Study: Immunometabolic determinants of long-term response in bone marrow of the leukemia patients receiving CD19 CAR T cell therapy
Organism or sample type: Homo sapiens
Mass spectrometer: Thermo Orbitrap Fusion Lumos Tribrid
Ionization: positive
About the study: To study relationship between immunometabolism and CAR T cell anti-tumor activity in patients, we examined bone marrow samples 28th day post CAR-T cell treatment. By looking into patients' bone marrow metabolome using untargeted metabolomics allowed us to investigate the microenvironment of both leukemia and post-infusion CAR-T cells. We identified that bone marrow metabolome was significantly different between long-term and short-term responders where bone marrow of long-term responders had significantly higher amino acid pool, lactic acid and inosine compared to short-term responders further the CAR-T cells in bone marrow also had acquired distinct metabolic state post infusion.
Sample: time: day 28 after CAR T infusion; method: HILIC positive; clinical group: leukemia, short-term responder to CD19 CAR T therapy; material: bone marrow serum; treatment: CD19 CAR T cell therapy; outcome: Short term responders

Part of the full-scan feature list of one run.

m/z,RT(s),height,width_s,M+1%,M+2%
149.0961,351,3.3e5,13,-,-
160.1332,351,3.2e5,8,-,-
137.1073,351,2.5e5,5,-,-
444.3796,351,2.3e5,3,-,-
430.2646,351,1.8e5,3,-,-
101.0709,351,1.6e5,7,-,-
532.2514,352,7.6e5,6,36,7
81.0447,352,4.6e5,3,-,-
156.9840,352,3.7e5,3,-,-
85.0760,352,3.6e5,2,-,-
261.0677,352,2.3e5,8,-,-
558.1441,352,2.2e5,2,-,-
301.1184,352,1.7e5,8,-,-
137.0458,352,3.4e5,4,-,-
325.1507,353,6.2e5,2,-,-
257.1496,353,1.7e5,3,-,-
514.1540,354,1.8e6,2,24,-
125.1073,354,5.5e5,9,-,-
366.1171,354,1.8e5,2,-,-
81.0447,355,3.8e5,5,-,-
107.0490,355,2.5e5,2,-,-
115.0866,355,2.4e5,4,-,-
213.1598,356,1.4e6,3,11,-
83.0603,356,5.6e5,3,-,-
126.0913,356,3.6e5,8,-,-
265.1770,357,1.3e6,8,13,-
106.0861,358,2.9e5,13,-,-
206.1400,358,2.6e5,12,-,-
207.1240,358,2.5e5,5,13,-
74.0712,358,1.7e5,4,-,-
172.0968,358,1.1e6,3,10,-
126.0913,358,8.7e5,2,8,-
156.1131,359,3.5e5,4,11,-
280.1544,359,5.4e5,3,16,-
126.1364,359,4.4e5,7,-,-
296.0701,360,5.2e5,2,11,-
489.1284,360,2.7e5,2,-,-
472.1017,360,2.1e5,2,-,-
130.0974,361,2.1e5,4,-,-
246.1700,361,1.5e6,5,12,-
105.1102,361,4.1e5,2,-,-
444.0566,361,1.7e5,9,-,-
340.0472,362,6.4e5,9,-,-
717.0604,362,5.3e5,8,6,40
709.0722,362,5.1e5,8,9,-
287.0441,362,4.8e5,7,-,-
304.2120,362,4.6e5,3,20,-
181.0376,362,3.4e5,8,-,-
713.0664,362,1.2e6,8,8,76
177.0435,362,1.1e6,8,-,-
179.0406,362,1.1e6,8,-,-
711.0693,362,9.7e5,8,9,-
338.0503,362,8.1e5,8,-,-
285.0471,362,6.9e5,7,-,-
283.0500,362,4.1e5,8,-,-
336.0533,362,3.4e5,8,-,-
342.0442,362,2.3e5,8,-,-
446.0536,362,2.2e5,8,35,59
339.0486,362,1.9e5,8,-,-
391.0535,362,1.8e5,7,-,-
102.1277,363,2.2e5,5,-,-
144.9822,364,7.2e5,17,-,-
91.0541,364,1.7e5,3,-,-
208.1161,364,8.7e5,4,9,-
125.1073,364,3.5e5,2,-,-
207.1128,365,5.1e5,5,-,-
430.0914,366,1.4e6,4,18,3
447.1179,366,3.7e5,4,19,-
254.0594,367,1.7e6,4,10,-
118.0862,367,4.2e5,13,-,-
170.1289,367,3.9e5,10,-,-
146.9804,367,3.5e5,17,-,-
464.1911,367,3.4e5,3,32,-
296.0700,367,2.8e5,2,-,-
93.0698,367,2.6e5,2,-,-
266.1388,367,2.4e5,3,-,-
137.0961,367,1.6e6,2,12,-
91.0542,367,1.5e6,3,8,-
95.0855,367,1.4e6,3,9,-
119.0855,367,8.4e5,3,14,-
109.1012,367,7.8e5,3,8,-
83.0603,367,5.6e5,8,-,-
130.0498,367,5.6e5,2,-,-
155.1066,367,5.5e5,3,10,-
118.0651,367,5.5e5,2,16,-
436.2442,367,4.6e5,2,-,-
84.0444,367,2.6e5,3,-,-
117.0481,367,2.0e5,3,-,-
136.1121,367,2.0e5,3,-,-
287.1003,367,1.7e5,2,-,-
194.1152,368,6.9e5,3,-,-
175.0712,368,2.5e5,6,-,-
323.1714,368,2.4e5,2,-,-
603.2933,368,2.0e5,3,-,-
126.1364,368,6.2e5,5,-,-
80.1310,368,4.0e5,8,-,-
361.2738,368,1.7e5,3,-,-
224.1282,369,6.0e5,3,12,-
118.0862,369,7.4e5,3,-,-
114.0661,369,2.2e5,10,-,-
126.1364,371,6.6e5,2,-,-
246.1238,371,4.2e5,3,15,-
199.1012,371,3.8e5,8,11,-
81.0447,371,3.8e5,13,-,-
337.2738,371,2.0e5,3,-,-
579.2924,371,1.9e5,3,-,-
152.0707,371,3.5e5,4,-,-
192.1020,371,2.6e5,3,-,-
266.1655,371,2.2e5,26,-,-
173.1285,372,1.5e6,4,8,-
452.0732,372,9.6e5,2,16,-
244.1544,372,8.4e5,3,13,-
447.1180,372,7.8e5,2,18,-
287.1004,372,4.4e5,2,-,-
130.0499,372,3.9e5,2,-,-
114.0662,372,3.4e5,4,-,-
323.1714,372,2.1e5,2,-,-
118.0862,372,1.1e6,2,-,-
126.1364,372,6.3e5,6,-,-
80.1310,372,5.0e5,10,-,-
531.3167,372,3.0e5,3,-,-
184.0734,372,2.8e5,2,-,-
146.1176,372,2.4e5,6,-,-
257.0754,372,1.8e5,3,-,-
283.0077,372,1.7e5,3,-,-
378.1459,373,4.4e5,9,-,-
589.3016,373,1.7e5,3,-,-
106.0862,374,8.5e5,5,-,-
118.0862,375,1.5e6,2,-,-
124.0869,375,8.6e5,20,-,-
542.1491,375,3.6e5,4,23,-
101.0709,375,3.3e5,19,-,-
86.0964,375,1.3e6,10,-,-
484.1160,375,3.8e5,4,15,-
99.0665,375,2.9e5,3,-,-
100.1121,375,2.4e5,10,-,-
267.1339,375,2.1e5,3,-,-
253.1046,375,1.8e5,20,-,-
490.2805,375,1.7e5,26,-,-
112.0505,376,1.3e6,2,-,-
244.0929,376,7.3e5,3,-,-
166.0863,376,6.4e5,3,-,-
266.0747,376,4.8e5,3,-,-
299.1392,376,4.0e5,7,20,-
88.0505,376,3.1e5,5,-,-
188.1282,376,2.4e5,3,-,-
526.1541,376,1.6e6,3,22,4
134.1175,376,6.7e5,4,6,-
89.0345,376,4.3e5,6,-,-
156.9840,376,3.3e5,13,-,-
140.0019,377,1.5e6,13,-,-
152.0473,377,2.4e5,21,-,-
245.0996,377,2.3e5,3,-,-
223.1177,377,2.0e5,6,-,-
250.1187,377,1.9e5,4,-,-
139.9879,377,1.9e5,8,-,-
414.3003,377,7.3e5,4,23,-
454.2928,377,2.3e5,3,35,-
547.3045,377,2.0e5,5,-,-
178.2874,377,1.7e5,3,-,-
130.0975,378,4.0e5,8,-,-
120.1019,378,2.3e5,9,-,-
83.0604,379,9.1e5,11,-,-
89.0345,379,4.8e5,2,-,-
155.0451,379,7.4e5,3,-,-
289.0409,379,6.5e5,3,10,-
283.0328,379,5.6e5,3,-,-
179.0452,379,4.8e5,3,-,-
122.0964,379,3.6e5,74,-,-
116.0818,379,2.7e5,16,-,-
191.0451,379,1.8e5,3,-,-
380.2559,380,1.0e6,3,18,-
105.0658,380,5.4e5,7,-,-
264.2687,380,3.2e5,4,25,-
87.0553,380,3.0e5,14,-,-
412.2847,380,2.9e5,5,32,-
402.2354,380,2.0e5,5,-,-
466.3160,380,2.0e5,5,32,-
430.2951,380,2.0e5,4,35,-
115.0866,380,7.3e5,4,6,-
88.0757,380,4.6e5,23,-,-
97.0760,380,4.1e5,27,-,-
111.0553,380,3.7e5,29,-,-
197.1284,380,3.7e5,19,13,-
211.1441,380,3.6e5,13,20,-
239.1490,380,3.2e5,44,-,-
533.2546,380,2.8e5,24,-,-
245.9827,380,2.7e5,5,-,-
343.0448,380,2.3e5,4,-,-
228.1959,380,2.1e5,40,-,-
144.0656,380,2.0e5,5,-,-
220.1333,380,1.8e5,13,-,-
358.2071,380,1.8e5,5,-,-
488.2981,380,1.8e5,5,29,-
484.1161,380,1.7e5,3,-,-
89.0345,381,6.2e5,2,-,-
362.0888,381,5.2e5,5,22,-
129.1022,381,3.6e5,4,-,-
444.3796,381,2.4e5,22,32,-
291.2531,381,2.3e5,42,-,-
89.0709,381,4.5e5,9,-,-
114.0662,381,4.0e5,12,-,-
274.1649,381,3.4e5,3,-,-
382.2716,381,1.9e5,4,-,-
162.0583,381,1.7e5,5,-,-
218.1500,381,1.6e5,4,-,-
160.0968,382,1.4e6,4,7,-
246.1085,382,7.3e5,4,-,-
196.0968,382,3.9e5,5,-,-
86.0600,382,2.4e5,8,-,-
188.1282,382,2.0e5,5,-,-
314.1811,382,1.7e5,6,-,-
207.1240,383,3.9e5,13,13,-
125.1073,383,9.7e5,20,-,-
126.1364,383,6.2e5,5,-,-
378.2402,383,4.5e5,4,23,-
244.0793,383,4.4e5,8,10,-
225.1599,383,1.8e5,21,-,-
206.1400,384,5.4e5,12,12,-
337.1442,384,1.9e5,16,-,-
262.2531,384,1.7e5,4,-,-
165.1134,384,2.2e5,16,-,-
89.0345,385,1.3e6,4,-,-
532.2513,385,6.6e5,43,-,-
191.0849,385,6.1e5,4,10,-
554.9051,385,2.1e5,25,-,-
223.1694,385,1.8e5,3,-,-
181.0285,386,1.3e6,26,-,-
252.0197,386,5.8e5,26,-,-
142.0863,386,1.2e6,5,8,-
83.0603,386,9.0e5,11,-,-
126.1364,387,6.4e5,3,-,-
120.0805,387,5.6e5,3,-,-
152.0706,387,3.5e5,15,-,-
80.9478,387,1.9e5,16,-,-
76.0757,387,1.8e5,3,-,-
140.0019,387,1.6e6,15,5,-
542.1491,387,7.0e5,5,26,-
216.1707,387,6.9e5,3,-,-
200.0230,387,3.5e5,15,-,-
162.9070,387,2.1e5,9,-,-
296.1494,389,1.2e6,3,17,-
119.0684,389,5.4e5,2,-,-
242.1000,389,3.9e5,3,-,-
114.0662,389,3.8e5,20,-,-
359.1245,389,2.0e5,8,-,-
229.0038,389,1.8e5,23,-,-
200.1281,389,9.7e5,5,11,-
125.1073,389,8.5e5,7,-,-
132.0524,389,5.7e5,2,14,-
104.0818,389,4.8e5,3,-,-
246.0907,389,4.0e5,4,-,-
265.0577,389,2.9e5,7,-,-
352.2245,389,2.4e5,4,-,-
274.1649,389,1.9e5,4,-,-
264.0544,389,1.8e5,6,-,-
210.0501,390,4.6e5,6,-,-
74.0600,390,3.1e5,70,-,-
204.0421,390,1.9e5,4,-,-
408.1799,390,1.8e5,5,-,-
144.0807,390,1.2e6,2,-,-
108.0524,390,6.7e5,3,-,-
81.0447,390,4.0e5,37,-,-
535.1945,390,2.0e5,4,-,-
195.1129,390,1.8e5,5,-,-
332.1687,390,1.7e5,4,-,-
102.0913,390,1.7e5,15,-,-
496.3396,390,1.7e5,34,-,-
119.0685,391,1.8e6,4,6,10
243.0531,391,1.3e6,4,12,9
132.0525,391,1.1e6,5,8,-
276.1806,391,1.0e6,4,12,-
249.0611,391,8.2e5,4,16,-
221.0921,391,7.4e5,12,14,-
92.0575,391,6.4e5,4,-,-
132.0807,391,5.9e5,3,11,-
211.0535,391,5.7e5,6,-,-
107.0491,391,5.4e5,5,-,-
149.0597,391,5.4e5,6,-,-
370.1155,391,5.0e5,5,-,-
170.0599,391,4.7e5,4,-,-
336.0487,391,4.5e5,5,-,-
371.1189,391,4.5e5,5,-,-
335.0456,391,3.5e5,5,-,-
145.0841,391,3.4e5,4,-,-
409.1866,391,2.5e5,3,-,-
369.1121,391,2.5e5,5,-,-
536.1978,391,2.4e5,4,55,-
143.0729,391,2.3e5,3,-,-
117.0572,391,2.2e5,3,-,-
409.1263,391,2.0e5,4,-,-
388.0883,391,2.0e5,5,-,-
115.0542,391,1.7e5,3,-,-
146.0600,392,1.6e6,4,12,-
159.0917,392,1.5e6,3,10,-
218.0924,392,9.0e5,3,-,-
150.0631,392,8.2e5,5,-,-
91.0542,392,7.2e5,5,-,-
163.0536,392,6.8e5,9,-,-
131.0491,392,5.6e5,5,-,-
145.0759,392,4.0e5,4,-,-
168.0863,392,3.7e5,4,-,-
130.0651,392,3.2e5,4,-,-
130.0859,392,2.1e5,3,-,-
142.0651,392,1.9e5,3,-,-
283.0306,392,1.9e5,5,-,-
259.0496,392,1.0e6,3,18,-
122.0811,392,5.0e5,8,-,-
200.9966,392,4.0e5,13,-,-
199.0012,393,9.0e5,13,-,-
210.0737,393,4.3e5,3,-,-
212.0893,393,3.4e5,3,-,-
190.1073,393,2.0e5,3,-,-
139.9879,393,1.9e5,11,-,-
159.1127,393,1.4e6,7,-,-
202.1186,393,6.2e5,6,-,-
230.1863,393,2.6e5,3,-,-
139.0502,394,5.6e5,3,-,-
537.8788,394,2.9e5,29,-,-
242.0460,394,2.5e5,8,-,-
225.0846,394,1.8e6,3,-,-
241.0586,394,4.0e5,2,-,-
232.0555,394,3.4e5,3,-,-
313.0612,394,2.7e5,4,-,-
95.0603,394,1.9e5,46,-,-
144.1143,395,1.2e6,6,-,-
120.0443,395,3.5e5,3,-,-
247.0668,395,2.4e5,3,-,-
203.1503,396,1.1e6,5,-,-
94.0651,396,1.1e6,5,-,-
231.0741,396,8.7e5,4,-,-
136.0757,396,8.3e5,5,-,-
399.2506,396,4.6e5,44,-,-
174.0548,396,2.9e5,3,-,-
98.0964,396,2.7e5,6,-,-
145.9779,396,2.5e5,5,-,-
72.0808,396,2.4e5,5,-,-
285.0945,396,2.1e5,19,-,-
102.0549,396,8.2e5,5,-,-
253.0560,396,6.1e5,5,-,-
168.1662,396,6.1e5,7,-,-
143.8645,396,3.8e5,5,-,-
308.2796,396,1.7e5,43,-,-
230.1390,396,1.7e5,5,-,-
128.0706,397,3.5e5,7,-,-
144.3406,397,3.2e5,5,-,-
346.2449,397,2.7e5,2,-,-
242.0700,397,2.6e5,4,-,-
189.1453,397,1.7e5,6,-,-
283.1629,397,1.5e6,3,15,-
361.2334,397,3.8e5,3,-,-
106.0862,398,1.5e6,4,-,-
188.1393,398,6.0e5,6,-,-
178.2898,398,4.3e5,7,-,-
178.0863,398,4.1e5,4,-,-
85.0284,398,5.3e5,3,-,-
302.1963,399,6.9e5,3,-,-
112.0617,399,3.8e5,2,-,-
240.1207,399,2.6e5,2,-,-
200.1282,399,2.4e5,3,-,-
189.1233,399,1.8e5,2,-,-
184.0903,399,8.9e5,4,-,-
159.1239,399,3.5e5,2,-,-
156.0421,400,1.3e6,6,-,-
177.1346,400,3.7e5,6,-,-
126.1364,401,7.0e5,13,-,-
126.1025,401,3.3e5,3,-,-
253.1183,401,3.2e5,5,-,-
263.1392,401,1.8e5,3,-,-
220.1809,401,1.7e5,11,-,-
178.2905,401,1.7e5,2,-,-
162.1237,401,3.1e5,5,-,-
352.3060,401,2.1e5,3,-,-
216.0544,401,2.0e5,4,-,-
287.0458,401,1.9e5,4,-,-
166.0865,402,1.0e6,7,-,-
80.9478,402,2.6e5,12,-,-
104.9923,402,1.9e5,5,-,-
245.0370,402,3.6e5,11,-,-
139.1230,402,3.1e5,13,-,-
162.9070,402,3.0e5,12,-,-
149.0960,402,3.0e5,12,-,-
131.1179,403,1.6e6,4,6,-
89.0345,403,9.2e5,4,-,-
260.1493,403,8.2e5,4,12,-
118.1222,403,6.8e5,2,-,-
114.0913,403,6.2e5,3,-,-
265.1117,403,3.2e5,3,-,-
211.1441,403,2.0e5,6,-,-
158.1539,403,1.8e5,11,-,-
104.1069,404,4.4e5,7,-,-
381.1056,404,6.6e5,4,18,-
126.1364,404,6.4e5,15,-,-
88.0756,404,4.2e5,5,-,-
240.1019,404,3.8e5,4,26,-
203.1390,404,3.7e5,4,-,-
308.0895,404,2.9e5,3,-,-
232.0557,404,2.9e5,4,-,-
397.0795,404,2.0e5,4,-,-
266.1387,405,2.3e5,39,-,-
